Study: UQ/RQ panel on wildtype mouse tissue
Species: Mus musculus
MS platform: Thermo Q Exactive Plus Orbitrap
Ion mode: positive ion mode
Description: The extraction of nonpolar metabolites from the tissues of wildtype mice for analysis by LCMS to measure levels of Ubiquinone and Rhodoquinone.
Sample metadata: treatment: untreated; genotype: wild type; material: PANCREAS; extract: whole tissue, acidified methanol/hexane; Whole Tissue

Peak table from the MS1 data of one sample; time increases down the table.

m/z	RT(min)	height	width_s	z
932.519	0.38	1.9e4	1	-
861.535	0.39	2.9e4	15	-
854.567	0.39	2.0e4	5	-
824.600	0.40	1.6e4	1	-
844.604	0.40	1.9e4	1	-
828.524	0.40	1.6e4	2	-
883.519	0.41	1.6e4	6	-
901.532	0.41	1.5e4	3	-
912.559	0.41	2.5e4	7	-
874.531	0.42	1.6e4	3	-
944.492	0.42	1.8e4	8	-
850.482	0.42	1.6e4	8	-
830.533	0.43	2.3e4	2	-
884.525	0.43	2.0e4	2	-
844.600	0.44	1.7e4	1	1
884.535	0.44	1.7e4	2	-
878.571	0.44	2.4e4	10	-
801.680	0.44	2.0e4	4	-
798.585	0.45	2.6e4	3	-
957.530	0.45	2.2e4	2	-
843.666	0.45	1.9e4	2	-
900.549	0.46	1.5e4	7	-
844.605	0.46	2.1e4	1	-
913.575	0.46	1.9e4	3	-
890.583	0.46	3.8e4	9	-
903.588	0.46	3.4e4	8	-
881.605	0.46	3.6e4	7	-
830.549	0.46	3.2e4	3	-
828.546	0.46	2.0e4	3	-
824.614	0.47	3.6e4	3	-
704.577	0.47	4.3e4	5	-
854.576	0.47	3.1e4	8	-
798.613	0.47	4.6e4	1	-
779.562	0.47	2.4e4	8	-
786.900	0.47	2.2e4	2	-
799.549	0.47	2.0e4	6	-
792.858	0.47	1.7e4	1	-
928.774	0.47	4.4e4	2	1
674.512	0.47	3.1e4	3	-
654.552	0.47	2.3e4	6	-
758.342	0.47	2.3e4	3	-
900.746	0.47	2.0e4	2	-
631.557	0.47	1.9e4	4	-
902.753	0.47	1.9e4	3	-
866.658	0.47	1.8e4	2	-
672.523	0.47	1.7e4	3	-
758.279	0.48	3.6e4	4	-
600.500	0.48	2.9e4	1	-
917.578	0.48	2.8e4	1	-
822.613	0.48	2.7e4	1	-
800.648	0.48	2.6e4	4	-
675.504	0.48	2.3e4	5	-
678.477	0.48	2.3e4	3	-
846.613	0.48	2.3e4	4	-
680.479	0.48	2.3e4	7	1
644.497	0.48	2.1e4	3	-
954.788	0.48	2.0e4	4	1
614.486	0.48	1.6e4	2	-
758.854	0.48	3.5e4	4	-
620.436	0.48	3.1e4	5	1
758.798	0.48	2.9e4	3	-
801.672	0.48	2.6e4	4	-
634.450	0.48	2.5e4	3	1
844.600	0.48	2.3e4	4	-
852.521	0.48	1.7e4	1	-
768.265	0.48	1.6e4	4	-
608.387	0.48	1.5e4	2	-
688.523	0.48	2.4e4	3	-
929.572	0.48	2.1e4	2	-
849.559	0.48	2.0e4	1	-
707.539	0.48	1.9e4	4	-
884.552	0.48	1.7e4	1	-
830.540	0.48	3.4e4	1	-
665.460	0.48	2.0e4	4	-
831.557	0.48	1.9e4	2	-
908.570	0.48	1.7e4	1	-
709.513	0.48	1.7e4	2	-
996.586	0.49	4.8e4	1	1
933.594	0.49	2.9e4	1	-
865.566	0.49	2.0e4	3	-
879.575	0.49	1.5e4	1	-
903.585	0.49	3.4e4	4	-
930.600	0.49	1.9e4	10	-
901.580	0.49	1.8e4	2	-
758.214	0.49	1.6e4	10	-
645.545	0.49	1.7e4	4	-
900.560	0.49	1.5e4	5	-
815.542	0.50	5.2e4	3	-
861.531	0.50	2.3e4	2	1
797.570	0.50	2.0e4	1	-
704.573	0.50	2.5e4	3	-
927.526	0.50	1.6e4	2	-
912.566	0.51	2.7e4	3	-
884.528	0.51	2.0e4	3	-
933.571	0.51	1.7e4	1	-
864.567	0.51	3.3e4	4	-
957.526	0.51	2.0e4	3	-
797.583	0.51	2.0e4	2	-
882.479	0.51	2.0e4	2	-
828.535	0.51	1.6e4	2	-
908.536	0.52	1.7e4	1	-
852.511	0.52	1.5e4	3	-
708.510	0.52	2.8e4	3	-
733.553	0.52	2.9e4	1	-
686.200	0.53	1.6e4	16	-
731.558	0.53	3.4e4	1	-
931.520	0.59	3.5e4	10	1
830.535	0.60	1.8e4	2	-
957.528	0.61	2.4e4	8	1
882.487	0.61	1.5e4	4	-
861.537	0.61	2.5e4	6	-
842.526	0.62	1.8e4	2	-
943.487	0.62	2.5e4	8	-
830.520	0.62	1.9e4	1	-
865.576	0.62	1.7e4	5	-
797.577	0.62	1.6e4	1	-
835.629	0.62	2.3e4	2	-
878.565	0.62	1.7e4	1	-
930.600	0.62	1.5e4	3	-
722.508	0.63	3.3e4	33	-
708.506	0.63	2.4e4	7	-
884.524	0.63	1.8e4	5	-
820.568	0.63	1.6e4	3	-
796.578	0.63	4.2e4	6	-
815.693	0.64	3.9e4	4	-
805.559	0.64	2.7e4	4	-
798.584	0.64	1.8e4	3	-
779.564	0.64	1.9e4	5	-
828.532	0.64	1.9e4	5	-
912.552	0.64	1.6e4	2	-
839.545	0.65	2.9e4	5	-
600.506	0.65	2.3e4	7	-
999.549	0.65	3.0e4	1	-
621.301	0.65	2.5e4	2	1
820.581	0.65	2.0e4	4	-
775.552	0.65	2.2e4	4	-
631.345	0.65	1.5e4	1	-
731.541	0.66	2.7e4	2	-
616.462	0.66	2.0e4	2	-
824.606	0.66	1.6e4	5	-
877.551	0.66	2.2e4	2	-
652.536	0.66	4.9e4	44	-
755.550	0.66	2.2e4	7	-
797.576	0.66	2.1e4	3	-
850.481	0.66	1.6e4	2	-
890.588	0.67	2.7e4	7	-
852.513	0.67	2.0e4	8	-
913.575	0.67	1.5e4	4	-
774.552	0.67	4.6e4	5	-
729.557	0.67	1.7e4	5	-
609.525	0.67	1.6e4	8	-
778.564	0.67	3.5e4	7	-
854.570	0.67	2.0e4	5	-
930.617	0.67	1.7e4	2	-
731.556	0.68	2.6e4	1	-
754.547	0.68	5.0e4	36	-
819.586	0.68	3.9e4	64	-
830.538	0.68	1.7e4	1	-
839.538	0.68	2.1e4	1	-
674.510	0.68	1.7e4	7	-
602.522	0.69	2.4e4	29	-
842.663	0.69	1.9e4	5	1
815.691	0.69	4.7e4	10	-
616.182	0.69	2.9e4	2	1
601.211	0.69	2.0e4	2	-
913.609	0.69	1.6e4	1	-
658.368	0.69	3.2e4	1	-
609.362	0.69	1.7e4	1	-
928.776	0.69	1.6e4	109	-
621.212	0.69	1.6e4	1	-
917.671	0.70	2.5e4	1	-
842.685	0.70	2.2e4	3	-
655.345	0.70	2.1e4	2	-
758.277	0.70	2.0e4	152	1
610.254	0.70	3.7e4	2	1
626.214	0.70	2.8e4	2	1
891.660	0.70	2.5e4	1	1
603.219	0.70	1.9e4	2	-
758.855	0.70	1.8e4	9	-
608.227	0.70	4.8e4	2	1
632.226	0.70	2.0e4	2	-
614.252	0.70	1.9e4	1	1
704.564	0.70	1.7e4	11	-
908.528	0.71	1.7e4	2	-
648.200	0.71	2.7e4	2	-
723.509	0.71	2.0e4	22	-
706.538	0.71	2.8e4	34	-
861.543	0.71	2.0e4	1	-
931.517	0.71	3.2e4	11	-
916.531	0.71	2.7e4	2	1
944.555	0.71	1.8e4	1	-
839.553	0.71	1.5e4	3	-
907.610	0.72	4.1e4	36	-
912.557	0.72	2.6e4	4	-
958.520	0.72	1.6e4	3	-
934.514	0.72	3.2e4	2	1
933.519	0.72	3.2e4	3	-
960.530	0.72	2.3e4	1	-
601.334	0.72	2.2e4	1	-
718.281	0.72	1.7e4	3	-
930.598	0.72	1.6e4	4	-
815.542	0.72	4.8e4	19	-
932.502	0.72	4.4e4	4	-
942.479	0.72	2.1e4	2	-
872.553	0.72	2.0e4	4	-
778.580	0.73	2.4e4	2	-
855.609	0.73	2.2e4	4	-
883.515	0.73	1.8e4	3	-
851.613	0.73	3.6e4	2	-
680.483	0.73	2.6e4	3	1
875.509	0.73	2.1e4	1	-
884.526	0.73	1.9e4	11	-
976.505	0.73	1.7e4	3	-
948.491	0.73	4.5e4	4	-
882.499	0.73	1.9e4	1	-
881.620	0.73	4.1e4	5	-
908.496	0.73	2.6e4	2	-
862.553	0.73	1.5e4	2	-
701.411	0.74	1.9e4	3	-
774.541	0.74	4.5e4	3	-
854.608	0.74	4.4e4	3	-
928.553	0.74	3.7e4	1	-
903.585	0.74	3.6e4	12	-
604.217	0.74	3.5e4	2	1
949.502	0.74	3.2e4	4	-
864.532	0.74	3.0e4	3	-
924.502	0.74	2.6e4	4	-
897.484	0.75	2.6e4	3	-
763.488	0.75	2.1e4	3	-
899.503	0.75	1.8e4	4	-
829.497	0.75	4.7e4	4	-
901.518	0.75	4.6e4	4	-
882.474	0.75	2.3e4	2	-
951.513	0.75	1.6e4	4	-
874.490	0.75	4.6e4	4	1
923.502	0.75	3.5e4	3	-
789.506	0.75	2.9e4	2	-
898.489	0.75	2.0e4	2	-
862.546	0.75	1.7e4	1	-
852.641	0.75	1.6e4	2	-
950.492	0.76	2.7e4	4	-
896.481	0.76	1.6e4	3	-
866.515	0.76	2.4e4	4	-
908.507	0.76	2.4e4	4	-
882.500	0.76	2.3e4	2	-
900.557	0.76	1.6e4	1	-
892.520	0.76	1.5e4	3	-
857.524	0.76	1.5e4	5	-
757.544	0.77	2.5e4	2	-
868.469	0.77	2.5e4	1	-
839.561	0.77	1.6e4	3	-
606.297	0.77	1.8e4	2	-
775.550	0.77	1.9e4	7	-
718.287	0.78	3.0e4	4	-
960.532	0.78	1.6e4	2	-
833.441	0.78	2.8e4	6	-
928.579	0.78	2.1e4	19	-
875.514	0.78	1.5e4	2	-
881.609	0.79	3.0e4	21	-
912.553	0.79	1.9e4	18	-
692.524	0.79	5.0e4	63	-
755.549	0.81	2.1e4	10	-
693.527	0.81	2.7e4	49	-
830.533	0.82	2.5e4	2	-
731.559	0.82	2.5e4	7	-
864.568	0.82	3.2e4	6	-
688.521	0.83	1.5e4	3	1
796.576	0.83	4.7e4	1	-
680.479	0.83	2.5e4	2	1
665.461	0.83	1.8e4	3	-
842.526	0.83	1.7e4	4	-
774.553	0.84	4.0e4	3	-
797.556	0.84	2.0e4	1	-
877.549	0.84	2.1e4	1	-
828.533	0.84	1.8e4	2	-
779.564	0.84	1.7e4	4	-
773.597	0.85	3.7e4	5	-
877.560	0.85	2.3e4	3	-
828.519	0.85	1.8e4	2	-
890.588	0.86	2.9e4	12	-
856.523	0.86	2.3e4	8	-
835.622	0.87	3.7e4	10	-
830.547	0.87	2.3e4	1	-
867.510	0.87	1.6e4	1	-
778.567	0.87	3.5e4	8	-
861.536	0.87	2.2e4	11	-
957.528	0.89	2.1e4	38	-
856.529	0.89	2.2e4	3	-
824.601	0.89	1.9e4	5	-
601.336	0.90	1.5e4	6	-
865.575	0.90	1.5e4	10	-
600.502	0.90	2.1e4	18	-
820.571	0.90	1.9e4	6	-
874.508	0.90	1.6e4	3	-
828.526	0.90	2.0e4	2	-
875.508	0.90	1.5e4	3	-
830.536	0.90	2.7e4	8	-
842.527	0.90	1.6e4	3	-
908.525	0.90	1.6e4	3	-
653.546	0.91	3.6e4	177	-
807.583	0.91	5.1e4	33	-
731.587	0.91	3.1e4	2	-
709.498	0.92	2.6e4	3	-
853.516	0.92	1.9e4	6	-
704.565	0.92	2.0e4	5	-
815.542	0.92	4.0e4	10	-
775.554	0.92	1.9e4	4	-
903.587	0.93	2.8e4	18	-
853.511	0.93	2.3e4	14	-
631.558	0.93	1.5e4	12	-
878.571	0.94	2.2e4	10	1
729.557	0.94	1.7e4	35	-
824.609	0.94	1.5e4	5	-
773.600	0.94	3.4e4	4	-
931.515	0.94	2.5e4	10	-
854.566	0.94	1.7e4	11	-
731.587	0.95	2.5e4	1	-
861.531	0.95	2.4e4	3	-
884.526	0.95	2.7e4	21	-
848.564	0.95	1.9e4	1	-
831.545	0.95	1.6e4	4	-
842.514	0.95	2.3e4	7	-
779.565	0.95	1.6e4	11	-
820.580	0.96	2.0e4	3	-
723.509	0.96	1.7e4	15	-
927.518	0.96	1.7e4	21	-
864.571	0.96	3.2e4	9	1
931.525	0.96	2.3e4	3	1
877.553	0.96	2.0e4	10	-
844.605	0.96	1.5e4	1	-
708.510	0.97	2.8e4	2	-
842.664	0.97	2.1e4	12	-
874.504	0.98	2.0e4	3	-
820.574	0.99	1.7e4	3	-
828.528	0.99	2.1e4	5	-
842.526	1.00	1.7e4	2	-
733.558	1.00	3.5e4	37	-
830.546	1.00	2.8e4	7	-
775.555	1.01	1.6e4	1	-
865.576	1.01	1.6e4	2	-
930.605	1.02	1.7e4	23	-
850.496	1.02	1.5e4	2	-
842.510	1.02	2.2e4	3	1
688.522	1.02	4.2e4	3	1
854.557	1.02	1.5e4	1	-
842.688	1.03	2.0e4	2	-
774.554	1.03	3.5e4	2	-
876.558	1.03	4.0e4	9	-
731.604	1.03	2.5e4	1	-
820.586	1.04	2.1e4	1	-
775.555	1.04	1.6e4	2	-
822.477	1.04	2.1e4	11	-
758.855	1.04	1.7e4	33	-
757.559	1.05	3.7e4	54	-
708.507	1.05	2.5e4	5	-
773.597	1.06	3.8e4	11	-
644.497	1.06	5.0e4	3	1
824.606	1.06	1.6e4	3	-
820.578	1.06	1.9e4	5	-
815.544	1.07	3.7e4	3	-
634.451	1.07	1.6e4	6	-
828.521	1.07	2.4e4	2	-
912.557	1.07	1.9e4	2	-
842.506	1.08	2.1e4	2	-
731.589	1.08	3.2e4	5	-
874.508	1.08	1.9e4	6	-
843.672	1.08	1.5e4	17	-
842.517	1.08	2.1e4	4	-
616.375	1.09	3.9e4	3	1
869.490	1.09	1.7e4	26	-
854.565	1.09	1.6e4	5	-
600.464	1.09	3.8e4	2	-
828.516	1.10	2.2e4	2	-
877.554	1.10	2.0e4	5	-
848.552	1.10	1.5e4	3	-
835.627	1.10	3.0e4	2	-
765.520	1.10	2.9e4	2	-
815.544	1.11	3.8e4	4	-
862.533	1.11	1.9e4	29	-
822.477	1.11	1.8e4	1	-
874.496	1.13	1.8e4	1	-
704.559	1.13	1.6e4	3	-
798.582	1.13	2.0e4	1	-
830.538	1.13	2.5e4	5	-
828.528	1.13	2.2e4	2	-
928.580	1.13	1.6e4	22	-
774.598	1.14	3.0e4	1	-
722.507	1.14	2.5e4	1	-
820.570	1.14	1.5e4	1	-
876.552	1.15	3.0e4	2	-
856.524	1.15	2.7e4	21	-
842.684	1.15	2.0e4	2	-
913.573	1.15	1.6e4	5	-
765.527	1.16	3.3e4	19	-
868.472	1.16	3.2e4	45	-
878.567	1.16	2.1e4	10	-
817.667	1.16	4.1e4	1	-
731.605	1.16	2.8e4	1	-
864.574	1.16	2.5e4	14	1
830.550	1.16	2.2e4	2	-
